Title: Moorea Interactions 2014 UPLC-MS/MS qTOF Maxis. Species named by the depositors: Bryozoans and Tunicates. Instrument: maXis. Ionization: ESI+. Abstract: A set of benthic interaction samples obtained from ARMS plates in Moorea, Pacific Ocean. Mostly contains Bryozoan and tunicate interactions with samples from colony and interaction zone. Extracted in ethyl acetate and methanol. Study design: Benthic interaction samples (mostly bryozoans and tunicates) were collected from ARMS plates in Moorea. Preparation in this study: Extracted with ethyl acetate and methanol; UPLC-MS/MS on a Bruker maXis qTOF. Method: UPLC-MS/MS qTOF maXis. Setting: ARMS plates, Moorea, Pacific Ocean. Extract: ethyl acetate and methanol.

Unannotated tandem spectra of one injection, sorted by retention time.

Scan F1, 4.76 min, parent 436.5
peak_list = [
    (436.5,24),
    (436.5,100),
    (398.2,26),
    (389.2,25),
    (371.5,28),
    (327.4,34),
    (319.9,27),
    (289.2,30),
    (287.4,23),
    (276.7,32),
    (258.7,26),
    (223.6,25),
    (199.2,25),
    (193.0,29),
    (168.8,24),
    (143.9,27),
    (124.8,26),
    (108.1,30)
]

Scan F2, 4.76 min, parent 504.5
peak_list = [
    (504.6,20),
    (504.5,100),
    (504.5,39),
    (436.5,18),
    (412.1,18),
    (397.7,18),
    (336.6,21),
    (324.1,16),
    (320.4,19),
    (316.1,20),
    (299.6,16),
    (242.3,18),
    (186.6,15),
    (160.8,16),
    (146.8,15),
    (146.7,24),
    (128.9,15),
    (70.8,16)
]

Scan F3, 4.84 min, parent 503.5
peak_list = [
    (503.5,21),
    (503.5,100),
    (495.5,11),
    (490.5,10),
    (487.5,10),
    (487.3,14),
    (475.8,12),
    (474.4,10),
    (464.5,9),
    (404.9,12),
    (402.4,10),
    (376.0,10),
    (288.8,10),
    (279.5,13),
    (269.7,9),
    (227.8,10),
    (226.8,10),
    (135.8,10)
]

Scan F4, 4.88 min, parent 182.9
peak_list = [
    (156.7,46),
    (152.7,39),
    (143.3,42),
    (142.8,49),
    (141.8,19),
    (140.7,36),
    (136.7,35),
    (134.3,45),
    (133.8,39),
    (124.8,50),
    (120.8,38),
    (116.7,100),
    (115.8,33),
    (101.8,38),
    (97.8,43),
    (96.3,44),
    (83.8,34)
]

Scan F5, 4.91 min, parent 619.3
peak_list = [
    (619.3,42),
    (515.4,64),
    (495.5,42),
    (485.0,46),
    (484.4,48),
    (470.0,61),
    (464.5,43),
    (437.5,72),
    (418.6,55),
    (393.0,42),
    (340.6,47),
    (325.2,43),
    (249.7,46),
    (205.7,44),
    (183.8,100),
    (167.8,43),
    (160.9,44),
    (97.9,45)
]

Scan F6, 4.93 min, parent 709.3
peak_list = [
    (691.6,18),
    (616.3,17),
    (602.0,22),
    (574.5,23),
    (559.5,19),
    (478.6,16),
    (441.8,19),
    (436.5,100),
    (436.4,18),
    (398.6,20),
    (342.6,26),
    (340.7,16),
    (299.2,23),
    (198.7,17),
    (183.8,19),
    (174.8,22),
    (173.2,18),
    (120.9,17)
]

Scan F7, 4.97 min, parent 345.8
peak_list = [
    (345.8,32),
    (323.5,20),
    (319.9,26),
    (304.6,23),
    (284.1,24),
    (283.8,100),
    (276.6,22),
    (269.5,20),
    (262.7,25),
    (244.7,22),
    (243.0,25),
    (241.7,22),
    (186.7,23),
    (162.7,20),
    (147.8,23),
    (144.8,23),
    (101.9,21),
    (74.5,24)
]

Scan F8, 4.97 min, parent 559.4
peak_list = [
    (559.4,27),
    (496.7,32),
    (492.5,33),
    (456.1,26),
    (443.8,28),
    (437.7,32),
    (417.2,26),
    (366.3,27),
    (298.7,29),
    (268.7,27),
    (264.7,29),
    (183.8,100),
    (167.8,33),
    (138.9,34),
    (125.8,26),
    (122.9,31),
    (103.9,40),
    (99.2,34)
]

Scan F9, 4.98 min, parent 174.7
peak_list = [
    (174.7,31),
    (164.8,38),
    (157.7,32),
    (156.7,100),
    (154.7,35),
    (153.7,37),
    (140.7,39),
    (139.7,37),
    (138.7,33),
    (134.7,29),
    (132.9,34),
    (132.7,43),
    (131.9,33),
    (120.8,34),
    (118.7,43),
    (116.8,35),
    (116.7,36),
    (104.7,37)
]

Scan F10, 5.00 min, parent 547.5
peak_list = [
    (544.5,56),
    (458.5,39),
    (450.6,37),
    (436.5,53),
    (432.2,41),
    (418.8,35),
    (417.7,38),
    (334.7,48),
    (301.2,36),
    (187.8,35),
    (183.8,100),
    (168.8,57),
    (167.8,83),
    (157.9,44),
    (152.7,40),
    (132.9,40),
    (132.7,35),
    (96.5,73)
]

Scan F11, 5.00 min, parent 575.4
peak_list = [
    (559.4,31),
    (531.9,28),
    (490.0,31),
    (469.0,34),
    (398.2,33),
    (392.2,51),
    (388.2,37),
    (316.1,30),
    (306.8,27),
    (273.7,31),
    (183.8,67),
    (172.0,31),
    (168.1,27),
    (168.0,38),
    (167.8,100),
    (122.2,28),
    (107.7,36),
    (103.0,29)
]

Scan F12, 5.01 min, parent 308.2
peak_list = [
    (306.6,84),
    (283.7,78),
    (280.2,78),
    (270.2,95),
    (263.5,88),
    (252.1,100),
    (224.7,78),
    (223.7,72),
    (218.7,81),
    (211.6,72),
    (200.6,83),
    (194.6,97),
    (193.3,83),
    (182.8,88),
    (177.8,83),
    (166.3,84),
    (164.8,79),
    (93.1,76)
]

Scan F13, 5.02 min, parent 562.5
peak_list = [
    (562.5,44),
    (546.4,8),
    (545.5,6),
    (461.2,7),
    (459.1,6),
    (442.2,7),
    (431.4,7),
    (303.6,9),
    (300.4,7),
    (184.8,10),
    (183.8,100),
    (183.7,6),
    (126.5,6),
    (124.8,9),
    (109.7,6),
    (105.9,7),
    (72.7,6),
    (45.6,6)
]

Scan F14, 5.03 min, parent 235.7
peak_list = [
    (218.6,46),
    (216.6,43),
    (216.6,38),
    (198.6,100),
    (178.6,45),
    (174.6,39),
    (170.7,37),
    (165.2,34),
    (156.6,39),
    (152.9,33),
    (135.9,39),
    (134.7,36),
    (128.3,37),
    (116.9,47),
    (110.8,33),
    (105.9,49),
    (91.9,29),
    (46.8,45)
]

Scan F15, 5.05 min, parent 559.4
peak_list = [
    (523.5,20),
    (463.6,19),
    (446.1,21),
    (428.2,27),
    (391.0,19),
    (389.3,26),
    (352.3,19),
    (330.6,23),
    (255.8,20),
    (183.8,100),
    (182.6,20),
    (168.8,21),
    (151.8,18),
    (115.8,22),
    (114.3,23),
    (109.9,27),
    (103.9,24),
    (54.8,23)
]

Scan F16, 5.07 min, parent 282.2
peak_list = [
    (270.5,36),
    (241.2,34),
    (236.8,31),
    (224.5,34),
    (223.8,37),
    (212.8,31),
    (212.1,36),
    (208.6,32),
    (197.6,32),
    (183.8,100),
    (168.8,30),
    (157.8,50),
    (153.3,31),
    (124.8,31),
    (107.6,35),
    (103.9,34),
    (103.3,36),
    (67.9,32)
]

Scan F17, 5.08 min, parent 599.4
peak_list = [
    (558.3,12),
    (543.2,9),
    (502.0,9),
    (486.0,15),
    (484.5,9),
    (470.6,9),
    (464.4,9),
    (457.5,9),
    (456.1,11),
    (448.2,9),
    (436.5,9),
    (436.5,9),
    (386.5,13),
    (331.6,9),
    (183.8,100),
    (119.1,10),
    (118.2,9),
    (103.9,10)
]

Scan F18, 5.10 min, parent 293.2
peak_list = [
    (260.5,52),
    (257.5,50),
    (244.5,53),
    (243.5,64),
    (242.9,100),
    (241.9,49),
    (237.8,64),
    (234.6,60),
    (232.6,58),
    (230.6,55),
    (217.7,53),
    (216.6,51),
    (212.7,60),
    (205.5,68),
    (203.7,51),
    (170.7,51),
    (169.7,55),
    (138.8,48)
]

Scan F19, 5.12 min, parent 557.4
peak_list = [
    (557.4,13),
    (547.4,10),
    (466.4,10),
    (466.1,10),
    (441.8,11),
    (427.5,12),
    (330.4,11),
    (317.6,10),
    (301.6,10),
    (274.6,12),
    (238.8,11),
    (213.7,14),
    (184.8,10),
    (183.8,100),
    (138.8,18),
    (106.7,15),
    (98.2,13),
    (86.9,14)
]

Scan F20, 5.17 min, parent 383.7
peak_list = [
    (383.7,100),
    (379.1,40),
    (368.3,44),
    (350.3,35),
    (341.4,42),
    (332.7,34),
    (314.3,40),
    (308.4,52),
    (299.4,44),
    (269.8,39),
    (269.7,48),
    (269.5,36),
    (261.6,45),
    (251.5,48),
    (206.7,47),
    (199.7,42),
    (194.6,43),
    (174.7,45)
]

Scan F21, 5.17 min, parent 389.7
peak_list = [
    (389.7,100),
    (364.3,51),
    (345.6,48),
    (336.4,57),
    (330.6,57),
    (327.8,66),
    (319.9,66),
    (310.4,50),
    (309.4,51),
    (308.4,51),
    (284.8,74),
    (280.4,53),
    (276.6,55),
    (266.3,47),
    (209.1,54),
    (160.9,58),
    (128.8,47),
    (120.8,57)
]

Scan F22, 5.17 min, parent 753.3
peak_list = [
    (753.3,25),
    (739.7,35),
    (692.3,24),
    (659.7,31),
    (646.3,35),
    (641.7,26),
    (621.3,26),
    (616.9,24),
    (575.3,26),
    (507.6,27),
    (477.3,30),
    (437.5,27),
    (393.6,34),
    (392.5,29),
    (392.4,32),
    (339.7,100),
    (281.7,39),
    (267.8,26)
]

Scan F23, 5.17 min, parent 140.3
peak_list = [
    (133.4,13),
    (49.3,100)
]

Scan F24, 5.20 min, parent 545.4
peak_list = [
    (477.5,39),
    (450.8,32),
    (427.7,34),
    (410.2,29),
    (388.1,32),
    (372.8,33),
    (357.0,48),
    (338.9,31),
    (328.3,43),
    (323.8,28),
    (308.6,30),
    (296.8,40),
    (274.7,29),
    (239.7,29),
    (219.0,30),
    (183.8,100),
    (167.8,62),
    (159.1,34)
]

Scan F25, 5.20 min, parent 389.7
peak_list = [
    (389.7,38),
    (335.3,54),
    (334.3,43),
    (327.8,100),
    (309.8,38),
    (283.8,45),
    (280.6,49),
    (270.0,45),
    (248.9,47),
    (225.8,39),
    (224.5,51),
    (210.8,42),
    (210.7,42),
    (166.4,45),
    (152.4,40),
    (148.8,52),
    (131.9,42),
    (64.5,46)
]

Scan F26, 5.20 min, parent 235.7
peak_list = [
    (231.6,84),
    (225.6,84),
    (218.6,63),
    (198.6,65),
    (194.6,71),
    (184.7,65),
    (178.1,99),
    (174.8,72),
    (167.7,66),
    (156.7,60),
    (140.8,66),
    (139.3,69),
    (131.2,59),
    (117.8,72),
    (116.7,59),
    (113.8,100),
    (107.3,62),
    (104.8,60)
]

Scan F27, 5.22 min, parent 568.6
peak_list = [
    (546.4,10),
    (463.5,9),
    (444.6,8),
    (438.2,9),
    (352.7,9),
    (352.6,8),
    (296.8,13),
    (295.8,100),
    (292.7,14),
    (287.2,10),
    (273.8,10),
    (268.2,9),
    (243.7,9),
    (192.7,9),
    (183.8,14),
    (167.8,9),
    (113.3,10),
    (99.0,9)
]

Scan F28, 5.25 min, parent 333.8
peak_list = [
    (333.8,38),
    (300.4,20),
    (285.8,33),
    (272.9,24),
    (272.0,23),
    (253.8,20),
    (246.0,30),
    (245.5,25),
    (242.9,33),
    (241.9,100),
    (234.5,21),
    (216.5,20),
    (208.6,20),
    (170.8,21),
    (161.8,24),
    (143.5,19),
    (131.9,23),
    (101.8,23)
]

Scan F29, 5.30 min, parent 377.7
peak_list = [
    (377.7,45),
    (374.3,36),
    (359.7,33),
    (355.3,55),
    (300.4,36),
    (299.4,48),
    (286.8,38),
    (285.8,100),
    (241.9,81),
    (212.6,35),
    (206.8,37),
    (194.6,31),
    (175.8,32),
    (166.8,33),
    (161.8,47),
    (138.3,39),
    (136.7,42),
    (125.9,34)
]

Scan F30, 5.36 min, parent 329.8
peak_list = [
    (329.8,100),
    (311.8,62),
    (309.2,57),
    (308.4,45),
    (299.4,42),
    (285.8,38),
    (272.8,40),
    (269.5,38),
    (245.5,38),
    (237.5,51),
    (232.5,36),
    (230.3,42),
    (226.7,39),
    (223.2,37),
    (213.8,45),
    (183.8,43),
    (105.9,38),
    (104.9,39)
]

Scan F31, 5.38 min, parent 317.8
peak_list = [
    (317.8,100),
    (315.8,62),
    (312.4,43),
    (292.9,39),
    (270.8,46),
    (269.8,57),
    (269.5,42),
    (261.0,46),
    (260.5,42),
    (256.8,75),
    (255.9,55),
    (251.5,40),
    (250.6,41),
    (237.5,39),
    (235.5,55),
    (233.7,39),
    (231.5,43),
    (155.5,39)
]

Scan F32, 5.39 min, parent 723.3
peak_list = [
    (636.4,9),
    (601.3,9),
    (551.8,9),
    (512.5,9),
    (467.5,10),
    (458.0,9),
    (437.5,30),
    (436.5,100),
    (435.6,10),
    (435.0,16),
    (337.6,10),
    (324.6,10),
    (321.7,9),
    (279.7,11),
    (266.7,10),
    (218.8,9),
    (198.8,9),
    (134.8,11)
]

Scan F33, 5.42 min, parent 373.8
peak_list = [
    (358.3,34),
    (354.3,41),
    (335.3,36),
    (332.6,35),
    (320.4,38),
    (313.8,41),
    (311.8,100),
    (284.2,35),
    (282.2,43),
    (276.5,37),
    (270.8,41),
    (267.9,39),
    (221.6,34),
    (188.8,35),
    (186.7,35),
    (184.8,33),
    (178.7,37),
    (134.7,37)
]

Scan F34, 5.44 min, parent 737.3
peak_list = [
    (681.8,15),
    (654.2,14),
    (592.3,14),
    (581.9,21),
    (438.5,35),
    (437.5,37),
    (436.5,100),
    (433.1,21),
    (421.1,15),
    (401.5,16),
    (396.6,15),
    (391.6,15),
    (376.3,13),
    (364.5,17),
    (346.6,19),
    (305.6,17),
    (220.8,14),
    (205.8,14)
]

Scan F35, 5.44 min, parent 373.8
peak_list = [
    (373.8,50),
    (355.8,34),
    (354.8,24),
    (332.3,27),
    (312.8,28),
    (311.8,100),
    (275.5,23),
    (271.6,24),
    (270.5,23),
    (266.6,21),
    (236.2,26),
    (210.8,27),
    (195.5,21),
    (139.8,24),
    (130.9,23),
    (120.9,21),
    (99.9,28),
    (53.9,20)
]

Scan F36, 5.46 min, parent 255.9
peak_list = [
    (255.9,100),
    (218.6,43),
    (214.6,36),
    (200.6,36),
    (198.7,39),
    (196.7,38),
    (195.7,50),
    (194.7,36),
    (186.1,40),
    (163.8,38),
    (162.2,43),
    (159.8,34),
    (158.8,36),
    (158.3,34),
    (146.7,39),
    (129.3,53),
    (114.9,42),
    (59.1,38)
]

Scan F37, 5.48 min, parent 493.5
peak_list = [
    (433.5,8),
    (395.0,7),
    (389.2,7),
    (324.7,7),
    (309.8,10),
    (285.2,6),
    (184.8,10),
    (183.8,100),
    (174.8,6),
    (166.1,8),
    (162.8,6),
    (160.9,6),
    (149.8,6),
    (111.7,6),
    (108.9,6),
    (103.9,12),
    (83.9,6),
    (54.8,7)
]

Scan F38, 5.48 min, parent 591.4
peak_list = [
    (589.5,10),
    (572.3,10),
    (533.7,14),
    (467.2,11),
    (453.5,13),
    (424.5,16),
    (394.7,11),
    (334.4,11),
    (334.0,17),
    (326.1,10),
    (303.6,14),
    (272.5,11),
    (246.7,13),
    (186.8,11),
    (184.8,11),
    (183.8,100),
    (177.8,11),
    (99.0,13)
]

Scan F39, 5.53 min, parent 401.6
peak_list = [
    (401.7,26),
    (351.3,27),
    (338.8,32),
    (337.8,31),
    (324.8,32),
    (299.4,30),
    (285.7,52),
    (278.8,26),
    (274.7,32),
    (270.4,31),
    (245.8,28),
    (230.8,28),
    (229.8,100),
    (206.8,29),
    (187.8,26),
    (173.8,29),
    (140.7,26),
    (120.9,28)
]

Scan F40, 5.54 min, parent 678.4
peak_list = [
    (678.4,100),
    (586.9,18),
    (564.4,22),
    (519.7,24),
    (509.2,21),
    (502.7,20),
    (473.3,24),
    (470.5,18),
    (437.5,33),
    (436.5,24),
    (414.5,17),
    (373.6,18),
    (346.6,20),
    (273.7,18),
    (268.8,18),
    (241.5,20),
    (189.7,20),
    (172.8,17)
]

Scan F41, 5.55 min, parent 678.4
peak_list = [
    (678.4,100),
    (602.8,16),
    (568.4,17),
    (552.7,18),
    (536.8,17),
    (520.7,20),
    (495.0,16),
    (467.6,18),
    (438.5,20),
    (437.5,25),
    (436.5,26),
    (360.3,18),
    (339.4,17),
    (260.2,15),
    (168.9,21),
    (146.8,19),
    (139.8,14),
    (48.7,16)
]

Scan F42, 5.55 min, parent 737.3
peak_list = [
    (697.1,10),
    (602.3,11),
    (594.0,11),
    (575.3,14),
    (545.2,10),
    (539.9,11),
    (438.5,11),
    (437.5,34),
    (436.5,100),
    (436.3,10),
    (423.3,10),
    (364.1,10),
    (332.7,10),
    (285.4,10),
    (282.7,12),
    (230.8,11),
    (163.4,10),
    (134.8,10)
]

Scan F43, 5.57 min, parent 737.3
peak_list = [
    (619.7,9),
    (567.9,9),
    (565.8,9),
    (531.9,9),
    (459.5,9),
    (438.5,11),
    (437.5,36),
    (436.5,100),
    (404.5,9),
    (337.4,11),
    (324.8,10),
    (318.3,9),
    (317.7,9),
    (301.7,10),
    (274.7,9),
    (187.8,11),
    (172.8,10),
    (160.8,9)
]

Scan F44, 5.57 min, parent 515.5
peak_list = [
    (512.5,37),
    (434.6,32),
    (334.6,31),
    (322.3,33),
    (310.8,53),
    (257.5,37),
    (256.9,32),
    (248.6,47),
    (232.7,32),
    (207.9,41),
    (200.7,36),
    (183.8,100),
    (183.1,37),
    (169.8,43),
    (146.7,33),
    (145.2,38),
    (103.9,49),
    (52.4,31)
]

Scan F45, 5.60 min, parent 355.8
peak_list = [
    (355.8,100),
    (353.8,73),
    (351.4,35),
    (337.8,50),
    (329.7,34),
    (325.4,33),
    (311.4,37),
    (291.9,40),
    (288.7,36),
    (275.6,40),
    (274.0,37),
    (265.6,35),
    (253.7,42),
    (242.5,35),
    (187.2,36),
    (132.1,45),
    (117.9,35),
    (105.9,40)
]

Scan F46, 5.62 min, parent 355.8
peak_list = [
    (355.8,100),
    (337.8,85),
    (335.8,46),
    (284.5,44),
    (258.5,52),
    (215.8,45),
    (198.7,38),
    (188.8,48),
    (184.8,43),
    (182.7,43),
    (181.8,47),
    (152.8,41),
    (125.8,43),
    (121.9,44),
    (117.9,40),
    (105.9,39),
    (87.3,40),
    (71.1,45)
]

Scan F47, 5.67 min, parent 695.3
peak_list = [
    (695.3,100),
    (579.4,27),
    (578.4,54),
    (561.4,30),
    (560.4,31),
    (542.5,30),
    (454.4,38),
    (438.5,25),
    (437.5,27),
    (436.5,31),
    (434.3,29),
    (424.6,31),
    (421.5,28),
    (394.5,30),
    (374.6,27),
    (250.7,60),
    (154.8,29),
    (99.9,42)
]

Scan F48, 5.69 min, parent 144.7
peak_list = [
    (142.7,44),
    (131.8,52),
    (128.6,4),
    (126.4,12),
    (123.8,29),
    (123.3,18),
    (122.2,8),
    (121.8,65),
    (121.8,65),
    (110.8,37),
    (107.8,42),
    (105.8,39),
    (103.8,42),
    (103.8,100),
    (101.8,39),
    (81.2,30)
]

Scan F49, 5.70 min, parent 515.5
peak_list = [
    (456.5,19),
    (454.5,36),
    (429.2,20),
    (420.5,18),
    (402.3,25),
    (363.9,20),
    (351.8,20),
    (310.8,24),
    (308.8,19),
    (255.2,19),
    (184.8,19),
    (183.8,100),
    (167.8,19),
    (146.7,31),
    (118.9,32),
    (116.9,18),
    (103.9,35),
    (68.8,18)
]

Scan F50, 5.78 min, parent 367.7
peak_list = [
    (367.7,100),
    (365.7,6),
    (348.6,6),
    (338.6,6),
    (316.7,6),
    (316.4,6),
    (299.4,9),
    (257.6,10),
    (239.1,7),
    (230.6,9),
    (203.6,10),
    (194.8,6),
    (183.8,8),
    (168.8,6),
    (149.4,6),
    (148.9,6),
    (118.9,6),
    (115.9,6)
]

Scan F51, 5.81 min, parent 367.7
peak_list = [
    (367.7,100),
    (364.7,10),
    (339.5,9),
    (321.1,14),
    (304.2,9),
    (280.2,10),
    (265.2,10),
    (246.5,9),
    (242.5,9),
    (237.2,9),
    (217.8,11),
    (201.7,10),
    (143.2,13),
    (133.9,8),
    (126.1,9),
    (115.9,8),
    (70.9,11),
    (64.7,10)
]

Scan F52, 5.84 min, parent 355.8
peak_list = [
    (355.8,100),
    (339.8,10),
    (337.8,29),
    (334.6,9),
    (319.5,12),
    (285.4,10),
    (252.4,9),
    (211.2,12),
    (182.6,10),
    (168.8,9),
    (166.3,11),
    (142.4,9),
    (121.9,10),
    (120.2,9),
    (105.9,9),
    (101.9,10),
    (98.5,9),
    (87.9,11)
]

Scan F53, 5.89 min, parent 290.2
peak_list = [
    (268.7,41),
    (246.4,45),
    (239.7,58),
    (239.6,50),
    (220.6,37),
    (204.7,39),
    (183.8,58),
    (166.3,84),
    (158.8,38),
    (157.8,50),
    (157.3,100),
    (148.3,70),
    (138.3,46),
    (129.3,47),
    (125.2,41),
    (124.8,42),
    (124.8,55),
    (56.4,38)
]

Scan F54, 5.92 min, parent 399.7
peak_list = [
    (399.7,80),
    (395.7,40),
    (348.6,34),
    (338.8,47),
    (337.8,100),
    (335.8,66),
    (300.7,40),
    (296.7,34),
    (285.4,37),
    (269.9,35),
    (249.1,43),
    (240.6,35),
    (237.7,36),
    (218.8,33),
    (194.8,38),
    (181.1,39),
    (174.9,38),
    (136.7,37)
]

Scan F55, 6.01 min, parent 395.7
peak_list = [
    (395.7,100),
    (378.7,34),
    (378.7,29),
    (360.7,32),
    (338.3,29),
    (337.6,33),
    (335.8,34),
    (323.8,31),
    (312.6,29),
    (310.4,31),
    (278.5,34),
    (258.8,31),
    (252.7,34),
    (212.8,36),
    (183.8,61),
    (180.7,32),
    (121.9,35),
    (94.9,31)
]

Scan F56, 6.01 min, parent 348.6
peak_list = [
    (345.8,32),
    (323.4,45),
    (300.5,33),
    (297.8,100),
    (290.4,30),
    (283.8,91),
    (264.5,30),
    (232.7,29),
    (230.7,31),
    (198.7,31),
    (192.6,30),
    (189.2,39),
    (179.7,35),
    (149.8,29),
    (136.7,29),
    (121.9,35),
    (120.3,40),
    (115.4,38)
]

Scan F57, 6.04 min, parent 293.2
peak_list = [
    (290.8,37),
    (243.6,34),
    (240.7,38),
    (239.7,100),
    (221.8,39),
    (198.6,49),
    (183.8,75),
    (180.7,38),
    (180.7,58),
    (166.3,82),
    (162.7,37),
    (157.3,64),
    (148.3,60),
    (142.8,35),
    (138.3,43),
    (122.5,40),
    (111.3,58),
    (103.9,48)
]

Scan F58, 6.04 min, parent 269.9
peak_list = [
    (269.9,100),
    (228.6,55),
    (218.7,46),
    (217.1,59),
    (212.6,43),
    (177.7,52),
    (176.6,51),
    (157.9,51),
    (138.8,58),
    (138.7,41),
    (138.3,47),
    (136.7,54),
    (129.3,53),
    (124.8,48),
    (111.3,52),
    (72.5,43),
    (64.6,46),
    (59.8,46)
]

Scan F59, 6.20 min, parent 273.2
peak_list = [
    (234.6,39),
    (230.6,28),
    (220.7,35),
    (205.1,30),
    (201.8,31),
    (183.8,100),
    (175.3,32),
    (166.3,47),
    (163.8,32),
    (162.7,39),
    (157.3,56),
    (138.3,51),
    (136.7,49),
    (129.3,73),
    (120.3,29),
    (112.8,51),
    (109.8,29),
    (103.9,41)
]

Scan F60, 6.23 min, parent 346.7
peak_list = [
    (327.8,41),
    (310.8,32),
    (298.8,82),
    (297.8,100),
    (297.7,30),
    (271.8,36),
    (202.7,31),
    (197.9,32),
    (193.8,29),
    (183.8,69),
    (177.7,53),
    (162.7,33),
    (159.3,34),
    (155.2,30),
    (142.8,31),
    (128.9,33),
    (88.9,29),
    (81.9,38)
]

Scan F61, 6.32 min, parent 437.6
peak_list = [
    (432.5,17),
    (388.3,20),
    (363.5,18),
    (352.7,20),
    (348.5,20),
    (289.5,21),
    (286.2,17),
    (283.8,40),
    (276.7,19),
    (268.7,17),
    (266.9,31),
    (265.9,100),
    (263.8,26),
    (235.1,18),
    (224.7,18),
    (130.3,19),
    (120.3,17),
    (56.2,19)
]

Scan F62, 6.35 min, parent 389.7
peak_list = [
    (389.7,21),
    (342.8,40),
    (341.8,46),
    (311.8,16),
    (308.6,14),
    (298.8,20),
    (297.8,100),
    (262.2,14),
    (255.9,16),
    (246.8,20),
    (244.5,14),
    (225.4,14),
    (166.9,14),
    (148.3,15),
    (132.3,13),
    (118.9,15),
    (101.9,13),
    (95.2,14)
]

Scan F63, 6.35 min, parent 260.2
peak_list = [
    (236.2,43),
    (234.6,50),
    (211.9,38),
    (210.6,33),
    (183.8,100),
    (180.7,60),
    (162.7,34),
    (151.3,37),
    (149.3,35),
    (147.3,38),
    (138.3,33),
    (136.7,69),
    (136.4,36),
    (129.2,38),
    (117.7,44),
    (112.8,83),
    (105.5,38),
    (56.7,40)
]

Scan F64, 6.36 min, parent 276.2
peak_list = [
    (260.5,37),
    (255.7,36),
    (254.6,51),
    (214.3,41),
    (210.6,61),
    (184.7,49),
    (179.8,35),
    (169.9,36),
    (167.9,36),
    (166.3,80),
    (158.3,36),
    (157.3,100),
    (149.3,44),
    (147.3,41),
    (138.3,72),
    (135.9,36),
    (111.3,46),
    (75.6,35)
]

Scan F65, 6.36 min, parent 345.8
peak_list = [
    (345.8,35),
    (327.8,19),
    (298.8,37),
    (297.8,100),
    (283.5,9),
    (277.2,9),
    (258.1,11),
    (165.8,9),
    (150.3,11),
    (149.3,9),
    (139.8,10),
    (134.7,9),
    (117.9,17),
    (112.8,9),
    (104.9,13),
    (103.9,9),
    (94.9,11),
    (61.6,9)
]

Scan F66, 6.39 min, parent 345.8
peak_list = [
    (345.8,35),
    (345.7,45),
    (332.4,30),
    (297.8,100),
    (254.9,33),
    (222.6,32),
    (203.2,36),
    (187.7,34),
    (174.7,35),
    (168.8,30),
    (168.3,30),
    (162.7,30),
    (141.9,31),
    (138.3,41),
    (121.9,31),
    (112.8,30),
    (103.9,31),
    (74.9,32)
]

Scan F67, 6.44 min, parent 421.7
peak_list = [
    (421.7,100),
    (419.6,19),
    (418.6,18),
    (403.6,21),
    (393.5,14),
    (349.7,15),
    (330.7,14),
    (329.8,19),
    (312.8,15),
    (304.3,15),
    (292.4,18),
    (228.6,15),
    (195.2,14),
    (166.8,15),
    (157.8,13),
    (125.8,16),
    (108.2,13),
    (95.6,14)
]

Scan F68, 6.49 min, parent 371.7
peak_list = [
    (353.8,19),
    (353.8,18),
    (327.8,16),
    (325.8,24),
    (324.5,16),
    (323.8,100),
    (311.8,21),
    (288.4,17),
    (229.6,16),
    (210.7,19),
    (183.8,28),
    (174.3,16),
    (168.5,18),
    (157.9,16),
    (129.3,17),
    (122.9,21),
    (117.9,19),
    (103.9,16)
]

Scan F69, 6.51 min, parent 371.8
peak_list = [
    (353.4,14),
    (325.8,16),
    (325.4,13),
    (324.8,30),
    (323.8,100),
    (312.8,16),
    (310.6,14),
    (292.6,15),
    (259.8,15),
    (227.8,15),
    (217.2,13),
    (196.0,15),
    (166.1,15),
    (145.2,15),
    (143.8,15),
    (120.3,15),
    (105.9,16),
    (50.6,13)
]

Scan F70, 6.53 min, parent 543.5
peak_list = [
    (543.5,31),
    (527.5,29),
    (485.5,91),
    (484.5,93),
    (474.3,34),
    (364.5,31),
    (359.3,29),
    (338.7,48),
    (329.9,44),
    (306.2,31),
    (299.8,72),
    (266.6,30),
    (183.8,56),
    (167.8,31),
    (135.9,32),
    (120.9,64),
    (106.9,36),
    (103.9,100)
]

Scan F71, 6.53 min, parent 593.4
peak_list = [
    (591.4,24),
    (590.4,29),
    (535.4,27),
    (534.4,39),
    (494.0,22),
    (414.6,27),
    (411.6,26),
    (410.6,30),
    (388.7,38),
    (352.7,24),
    (290.8,21),
    (183.8,59),
    (147.7,22),
    (146.7,100),
    (135.8,29),
    (128.9,21),
    (105.0,24),
    (103.9,80)
]

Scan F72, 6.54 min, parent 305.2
peak_list = [
    (302.7,57),
    (296.6,51),
    (277.0,59),
    (274.6,54),
    (269.2,51),
    (260.2,49),
    (221.8,51),
    (214.6,50),
    (209.3,52),
    (183.8,85),
    (166.3,75),
    (157.3,100),
    (132.9,50),
    (129.3,49),
    (121.3,51),
    (120.3,50),
    (116.9,50),
    (45.2,52)
]

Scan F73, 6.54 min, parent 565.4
peak_list = [
    (565.4,31),
    (563.3,23),
    (562.4,24),
    (502.5,27),
    (495.5,24),
    (491.4,23),
    (457.5,22),
    (453.6,22),
    (424.1,23),
    (404.6,22),
    (330.6,30),
    (328.6,26),
    (323.6,22),
    (292.7,66),
    (269.2,24),
    (183.8,100),
    (155.9,22),
    (101.5,25)
]

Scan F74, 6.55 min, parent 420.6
peak_list = [
    (418.6,27),
    (417.7,22),
    (376.6,23),
    (348.3,25),
    (334.6,32),
    (334.6,23),
    (320.6,64),
    (270.0,27),
    (220.7,91),
    (220.2,25),
    (184.2,24),
    (172.9,29),
    (154.8,28),
    (149.8,24),
    (146.7,100),
    (103.9,28),
    (83.0,24),
    (55.6,30)
]
